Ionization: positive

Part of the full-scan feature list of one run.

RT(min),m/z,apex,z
14.49,442.429,3.3e1,-
14.49,427.396,3.1e1,-
14.49,410.343,7.0e1,-
14.49,552.529,4.4e1,-
14.49,564.528,4.4e1,-
14.49,534.482,3.9e1,-
14.49,703.504,3.6e1,-
14.49,574.499,3.5e1,-
14.50,186.976,8.1e1,-
14.50,436.373,4.8e1,-
14.50,141.957,3.4e1,-
14.50,449.370,3.3e1,-
14.51,464.406,8.8e1,-
14.51,488.406,5.4e1,-
14.51,491.421,4.5e1,-
14.51,508.462,4.5e1,-
14.51,443.319,3.4e1,-
14.52,528.404,8.3e1,-
14.52,454.428,7.7e1,-
14.52,408.353,6.3e1,-
14.52,556.427,5.0e1,-
14.52,481.434,4.8e1,-
14.52,590.536,4.8e1,-
14.52,401.281,3.7e1,-
14.53,482.406,1.2e2,-
14.53,424.374,6.8e1,-
14.53,462.392,5.8e1,-
14.53,380.324,3.8e1,-
14.53,672.498,3.5e1,-
14.53,588.527,3.2e1,-
14.53,543.430,3.2e1,-
14.54,492.440,8.3e1,-
14.54,572.428,5.4e1,-
14.54,578.543,4.1e1,-
14.54,409.346,3.4e1,-
14.55,467.427,4.4e1,-
14.55,580.557,3.9e1,-
14.55,412.385,3.3e1,-
14.56,438.383,1.2e2,-
14.56,478.425,9.2e1,1
14.56,616.457,3.8e1,-
14.56,659.493,3.6e1,-
14.56,790.558,3.6e1,-
14.57,439.380,5.5e1,-
14.57,474.388,4.0e1,-
14.57,588.511,3.7e1,-
14.58,576.523,4.4e1,-
14.58,606.570,4.1e1,-
14.58,485.377,3.9e1,-
14.59,442.419,4.1e1,-
14.60,141.986,7.2e1,-
14.60,538.515,5.0e1,-
14.60,422.365,4.8e1,-
14.60,520.465,6.3e1,-
14.60,448.376,4.4e1,-
14.60,428.417,3.6e1,-
14.61,493.445,5.6e1,-
14.61,560.501,4.6e1,-
14.61,562.506,4.3e1,-
14.61,582.569,3.7e1,-
14.61,245.880,3.4e1,-
14.62,452.401,1.4e2,-
14.62,466.428,1.2e2,-
14.62,522.477,4.8e1,-
14.62,421.344,3.7e1,-
14.63,115.966,3.9e1,-
14.64,637.284,1.1e2,1
14.64,423.345,4.9e1,-
14.64,546.482,4.3e1,-
14.64,604.558,3.3e1,-
14.64,716.529,3.2e1,-
14.65,396.332,5.5e1,-
14.65,541.435,4.0e1,-
14.65,552.531,5.9e1,-
14.66,440.413,7.3e1,-
14.66,145.955,4.6e1,-
14.66,469.446,4.2e1,-
14.67,528.405,1.0e2,-
14.67,454.424,1.0e2,-
14.67,494.452,9.0e1,-
14.67,454.363,7.3e1,-
14.67,542.433,6.9e1,-
14.67,538.507,4.8e1,-
14.67,594.568,4.4e1,-
14.67,394.335,4.4e1,-
14.68,438.380,1.1e2,-
14.68,540.433,5.3e1,-
14.68,530.452,4.9e1,-
14.68,477.414,4.4e1,-
14.68,443.328,3.8e1,-
14.68,451.398,3.6e1,-
14.68,498.487,3.1e1,-
14.69,550.513,6.2e1,-
14.69,566.545,5.2e1,-
14.69,422.356,4.5e1,-
14.69,618.573,4.0e1,-
14.69,472.370,3.4e1,-
14.70,434.366,4.2e1,-
14.70,115.965,4.1e1,-
14.70,149.954,3.4e1,-
14.71,476.408,8.4e1,-
14.71,584.467,5.5e1,-
14.71,606.561,4.1e1,-
14.71,582.571,3.9e1,-
14.71,509.469,3.8e1,-
14.71,514.426,3.4e1,-
14.71,440.407,7.9e1,-
14.71,256.261,7.8e1,-
14.71,578.540,5.3e1,1
14.71,646.610,3.4e1,-
14.71,394.341,3.4e1,-
14.72,440.350,7.9e1,-
14.72,522.486,7.2e1,1
14.72,604.564,6.3e1,-
14.72,423.341,5.5e1,-
14.72,516.442,5.3e1,-
14.72,335.271,4.9e1,-
14.72,469.444,4.9e1,-
14.72,439.395,4.7e1,-
14.72,533.468,4.0e1,-
14.72,615.465,3.8e1,-
14.72,521.475,3.7e1,-
14.72,565.532,3.2e1,-
14.73,243.881,7.2e1,-
14.73,510.483,6.2e1,1
14.73,467.428,6.1e1,-
14.73,594.563,4.8e1,-
14.73,540.539,4.4e1,-
14.73,558.479,3.9e1,-
14.73,500.398,3.5e1,-
14.73,632.592,3.4e1,-
14.73,499.387,3.3e1,-
14.74,620.594,3.9e1,-
14.74,421.341,3.7e1,-
14.74,427.389,3.6e1,-
14.75,410.345,8.1e1,-
14.75,442.431,6.0e1,-
14.75,445.313,4.6e1,-
14.75,477.402,4.5e1,-
14.76,452.406,1.4e2,-
14.76,490.427,9.2e1,-
14.76,576.528,5.0e1,-
14.76,560.496,4.3e1,-
14.76,401.277,4.2e1,-
14.76,535.485,3.7e1,-
14.76,485.367,3.5e1,-
14.76,508.469,8.6e1,-
14.76,556.439,6.9e1,-
14.76,470.449,5.3e1,-
14.76,580.558,5.3e1,-
14.76,500.411,3.9e1,-
14.77,424.364,7.5e1,-
14.77,498.389,6.7e1,-
14.77,479.430,6.6e1,-
14.77,456.440,6.3e1,-
14.77,510.473,5.7e1,-
14.77,477.411,3.9e1,-
14.77,596.581,3.6e1,-
14.78,512.402,7.2e1,-
14.78,426.394,5.9e1,-
14.78,537.493,5.1e1,-
14.78,634.605,4.1e1,-
14.78,463.385,3.5e1,-
14.78,498.495,3.3e1,-
14.79,491.430,5.7e1,-
14.79,604.555,5.6e1,1
14.79,622.595,5.5e1,-
14.79,554.546,4.0e1,-
14.80,528.412,1.1e2,-
14.80,481.438,7.2e1,-
14.80,524.500,6.4e1,-
14.80,401.280,3.6e1,-
14.80,475.386,3.3e1,-
14.81,538.510,6.7e1,-
14.81,531.436,4.1e1,-
14.81,543.444,3.8e1,-
14.81,245.879,3.6e1,-
14.81,443.333,3.5e1,-
14.81,414.407,3.5e1,-
14.82,479.419,6.1e1,-
14.82,566.538,6.0e1,1
14.82,491.423,4.9e1,-
14.82,586.505,4.1e1,-
14.82,271.279,3.9e1,-
14.82,379.305,3.7e1,-
14.82,509.465,5.2e1,-
14.82,568.567,3.9e1,-
14.82,659.495,3.5e1,-
14.82,149.026,3.1e1,-
14.83,614.471,1.0e2,-
14.83,283.277,8.8e1,-
14.83,578.545,7.4e1,-
14.83,574.510,6.2e1,-
14.83,519.450,5.3e1,-
14.83,149.022,3.8e1,-
14.83,457.439,3.2e1,-
14.84,422.363,5.2e1,-
14.84,335.271,5.1e1,-
14.85,658.488,8.5e1,-
14.85,481.447,7.4e1,-
